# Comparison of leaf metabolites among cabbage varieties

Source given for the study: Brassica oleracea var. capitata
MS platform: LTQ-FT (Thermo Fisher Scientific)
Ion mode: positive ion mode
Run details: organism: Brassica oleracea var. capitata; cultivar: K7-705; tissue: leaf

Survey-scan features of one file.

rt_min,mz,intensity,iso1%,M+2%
25.16,541.275,8.9e3,-,-
25.19,551.351,2.2e4,-,-
25.19,142.097,8.5e3,-,-
25.19,378.018,6.7e3,-,-
25.22,978.262,2.7e4,-,-
25.22,810.955,8.6e3,-,-
25.25,207.159,6.8e3,-,-
25.29,199.029,1.5e4,-,-
25.29,834.406,1.1e4,-,-
25.29,379.044,9.8e3,-,-
25.29,657.265,7.3e3,-,-
25.32,382.029,1.9e4,-,-
25.32,1495.726,1.4e4,-,-
25.32,223.581,9.9e3,-,-
25.32,640.286,8.0e3,-,-
25.41,612.289,9.7e3,-,-
25.48,376.042,4.1e4,-,-
25.48,142.097,1.6e4,-,-
25.48,545.944,7.2e3,-,-
25.51,381.035,2.6e4,-,-
25.55,948.313,4.5e4,-,-
25.60,613.210,1.0e4,-,-
25.60,1119.769,6.4e3,-,-
25.63,380.037,1.7e4,-,-
25.63,738.232,1.7e4,-,-
25.63,540.622,6.8e3,-,-
25.63,377.047,6.2e3,-,-
25.74,737.228,4.1e4,-,-
25.74,978.323,1.5e4,-,-
25.74,308.000,1.3e4,-,-
25.74,223.584,1.0e4,-,-
25.78,224.186,2.0e4,-,-
25.78,324.206,1.2e4,-,-
25.78,469.339,7.2e3,-,-
25.78,640.286,6.9e3,-,-
25.83,1124.601,7.9e3,-,-
25.83,818.870,6.4e3,-,-
25.86,381.025,1.0e4,-,-
25.90,1118.764,9.9e3,-,-
25.90,611.263,7.8e3,-,-
